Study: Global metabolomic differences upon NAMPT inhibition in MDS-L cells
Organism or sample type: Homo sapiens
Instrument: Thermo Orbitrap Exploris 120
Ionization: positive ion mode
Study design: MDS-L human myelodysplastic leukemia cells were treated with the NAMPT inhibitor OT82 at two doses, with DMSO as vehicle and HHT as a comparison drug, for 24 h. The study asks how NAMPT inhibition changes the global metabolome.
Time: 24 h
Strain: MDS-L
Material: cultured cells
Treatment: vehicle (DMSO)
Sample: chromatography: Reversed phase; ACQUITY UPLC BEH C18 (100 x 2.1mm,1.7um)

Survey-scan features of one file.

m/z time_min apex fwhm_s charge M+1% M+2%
101.012 1.19 6.8e4 2 - - -
73.532 1.20 1.3e5 44 - - -
78.999 1.20 7.3e4 50 - - -
110.522 1.21 8.5e4 3 - - -
146.982 1.21 3.2e4 4 - - -
71.029 1.21 7.4e4 9 - - -
257.408 1.21 2.5e4 3 - - -
91.024 1.21 2.4e4 15 - - -
104.542 1.22 8.1e4 43 - - -
183.988 1.22 2.8e4 3 - - -
158.003 1.22 3.5e5 49 - - -
90.009 1.22 1.3e5 28 - - -
94.546 1.22 3.3e4 20 - - -
88.509 1.23 1.3e5 55 - - -
112.520 1.23 6.2e4 2 - - -
101.012 1.23 5.4e4 1 - - -
120.027 1.23 3.8e4 6 - - -
172.995 1.23 2.6e4 7 - - -
110.542 1.23 1.2e5 52 - - -
301.474 1.23 7.1e4 26 - - -
207.985 1.23 4.3e4 48 - - -
85.065 1.23 3.6e4 13 - - -
139.075 1.25 2.5e4 26 - - -
69.070 1.25 5.0e4 21 - - -
110.522 1.25 9.4e4 2 - - -
101.012 1.25 6.0e4 2 - - -
146.981 1.26 2.7e4 5 - - -
83.536 1.27 1.1e5 39 - - -
183.988 1.27 3.2e4 5 - - -
200.000 1.27 2.7e4 44 - - -
112.520 1.27 6.8e4 2 - - -
371.101 1.27 3.4e4 51 - - -
261.891 1.28 2.5e4 9 - - -
101.096 1.28 1.7e5 52 - - -
83.086 1.28 6.1e4 54 - - -
157.086 1.28 2.6e4 2 - - -
68.994 1.29 8.5e4 8 - - -
198.001 1.29 4.6e4 29 - - -
297.082 1.29 1.4e5 48 - - -
110.522 1.29 8.6e4 1 - - -
184.097 1.29 2.4e4 11 - - -
83.039 1.30 4.9e4 9 - - -
120.526 1.30 6.1e4 19 - - -
120.027 1.30 3.6e4 9 - - -
146.982 1.30 2.9e4 7 - - -
125.986 1.31 2.1e5 58 - - -
112.520 1.31 4.8e4 1 - - -
99.034 1.31 4.7e4 41 - - -
91.028 1.31 1.4e5 46 - - -
177.477 1.32 4.5e4 28 - - -
100.033 1.32 2.4e4 19 - - -
230.918 1.32 2.4e4 3 - - -
99.044 1.33 7.7e4 54 - - -
174.944 1.33 2.8e4 17 - - -
77.999 1.34 1.6e5 51 - - -
255.232 1.34 5.8e4 61 - - -
297.242 1.34 3.5e4 45 - - -
79.498 1.34 3.4e4 24 - - -
110.522 1.35 8.9e4 7 - - -
114.526 1.35 4.1e4 35 - - -
165.983 1.35 4.0e4 34 - - -
84.081 1.35 1.0e5 44 - - -
183.988 1.36 3.6e4 5 - - -
283.263 1.36 5.5e4 64 - - -
128.107 1.36 3.3e4 57 - - -
87.004 1.37 2.6e5 51 - - -
88.023 1.37 1.1e5 46 - - -
129.055 1.37 6.2e4 9 - - -
135.081 1.38 7.8e4 54 - - -
120.089 1.38 7.1e4 64 - - -
148.019 1.38 5.4e4 47 - - -
157.086 1.38 2.4e4 2 - - -
151.035 1.38 8.5e4 54 - - -
101.012 1.38 6.9e4 3 - - -
167.013 1.39 9.8e4 58 - - -
167.977 1.39 2.9e4 33 - - -
87.081 1.39 4.0e5 48 1 5 -
90.055 1.39 9.4e4 51 - - -
132.004 1.39 4.0e4 51 - - -
173.081 1.39 3.0e4 5 - - -
70.013 1.39 4.6e5 45 - - -
92.522 1.39 5.9e4 16 - - -
99.056 1.39 2.7e4 52 - - -
131.904 1.40 1.1e5 56 - - -
73.065 1.40 4.4e4 40 - - -
93.034 1.40 3.0e4 36 - - -
112.528 1.40 1.4e5 54 - - -
167.090 1.40 1.1e5 19 - - -
344.215 1.40 7.8e4 65 - - -
146.982 1.41 2.7e4 5 - - -
176.013 1.41 9.7e4 47 - - -
112.520 1.41 6.6e4 5 - - -
139.963 1.41 4.5e4 34 - - -
99.011 1.42 4.9e4 44 - - -
97.992 1.42 3.1e4 47 - - -
92.504 1.42 3.0e4 13 - - -
172.097 1.42 2.7e4 29 - - -
79.520 1.42 2.6e4 22 - - -
159.969 1.43 2.8e5 53 - - -
485.812 1.43 2.4e5 49 - - -
113.528 1.43 1.1e5 54 - - -
101.012 1.43 7.8e4 1 - - -
261.891 1.43 6.7e4 8 - - -
117.935 1.43 5.8e4 15 - - -
169.998 1.43 5.5e4 34 - - -
483.817 1.43 4.7e4 48 - - -
465.806 1.43 4.6e4 32 - - -
270.887 1.43 4.2e4 29 - - -
278.872 1.43 3.7e4 4 - - -
260.391 1.43 3.4e4 5 - - -
145.930 1.43 3.0e4 28 - - -
280.868 1.43 2.6e4 7 - - -
251.888 1.43 2.5e4 2 - - -
173.081 1.43 2.4e4 4 - - -
120.081 1.43 1.4e5 14 1 12 -
481.817 1.43 4.6e4 36 - - -
200.991 1.43 3.4e4 4 - - -
153.959 1.43 2.8e4 36 - - -
290.380 1.43 2.6e4 4 - - -
161.970 1.43 8.2e4 52 - - -
183.988 1.43 3.1e4 4 - - -
167.070 1.43 2.5e4 23 - - -
110.522 1.44 7.9e4 5 - - -
259.894 1.44 2.8e4 26 - - -
103.039 1.44 1.5e5 53 - - -
82.022 1.44 4.6e4 28 - - -
105.016 1.44 3.2e4 44 - - -
224.063 1.44 2.5e4 30 - - -
484.828 1.45 3.0e4 22 - - -
145.954 1.45 2.9e4 51 - - -
157.086 1.45 2.7e4 3 - - -
343.212 1.45 3.7e5 66 - - -
405.239 1.45 1.1e5 65 - - -
143.959 1.45 7.5e4 54 - - -
189.959 1.45 4.8e4 34 - - -
304.892 1.45 3.3e4 16 - - -
91.054 1.45 2.9e4 54 - - -
519.139 1.45 2.7e4 52 - - -
120.027 1.46 3.7e4 2 - - -
99.531 1.46 3.2e5 52 - - -
166.943 1.46 2.7e4 27 - - -
445.120 1.47 5.6e4 56 - - -
163.965 1.47 3.6e4 40 - - -
142.086 1.47 2.6e4 35 - - -
224.988 1.47 3.9e4 32 - - -
298.082 1.47 3.3e4 38 - - -
188.979 1.47 2.4e4 48 - - -
299.889 1.48 4.5e4 37 - - -
183.988 1.48 4.0e4 9 - - -
139.982 1.48 5.4e4 31 - - -
468.802 1.48 4.9e4 47 - - -
173.081 1.48 2.4e4 1 - - -
112.520 1.48 5.0e4 2 - - -
140.071 1.48 2.6e4 3 - - -
161.096 1.48 2.4e4 56 - - -
150.014 1.49 7.0e4 53 - - -
129.055 1.49 7.0e4 14 - - -
486.813 1.49 4.7e4 36 - - -
128.019 1.49 3.6e4 53 - - -
200.991 1.49 2.7e4 2 - - -
142.962 1.49 2.4e4 5 - - -
111.044 1.49 3.3e4 37 - - -
173.080 1.49 3.2e4 2 - - -
101.060 1.50 5.0e4 4 - - -
85.029 1.50 3.8e4 20 - - -
139.003 1.50 2.8e4 56 - - -
292.376 1.51 3.6e5 4 - - -
275.889 1.51 2.9e5 8 - - -
236.939 1.51 2.7e5 27 - - -
266.884 1.51 2.6e5 6 - - -
255.376 1.51 2.4e5 3 - - -
159.962 1.51 1.3e5 37 - - -
259.402 1.51 1.1e5 3 - - -
96.961 1.51 1.0e5 8 - - -
252.886 1.51 9.3e4 3 - - -
291.378 1.51 9.2e4 4 - - -
273.891 1.51 8.5e4 11 - - -
174.977 1.51 8.4e4 15 - - -
264.381 1.51 7.8e4 3 - - -
317.900 1.51 7.3e4 28 - - -
101.012 1.51 7.1e4 3 - - -
226.954 1.51 6.8e4 21 - - -
270.910 1.51 5.8e4 9 - - -
246.370 1.51 5.8e4 2 - - -
265.886 1.51 5.8e4 7 - - -
283.370 1.51 4.9e4 9 - - -
128.971 1.51 4.7e4 19 - - -
570.713 1.51 4.3e4 5 - - -
258.887 1.51 4.2e4 10 - - -
276.897 1.51 4.1e4 17 - - -
170.469 1.51 4.0e4 4 - - -
292.877 1.51 3.9e4 4 - - -
172.993 1.51 3.1e4 8 - - -
86.506 1.51 2.9e4 39 - - -
255.877 1.51 2.8e4 2 - - -
272.894 1.51 2.5e4 6 - - -
312.392 1.51 2.5e4 2 - - -
156.966 1.51 3.8e5 29 - - -
184.986 1.51 3.8e5 55 - - -
204.967 1.51 2.1e5 29 - - -
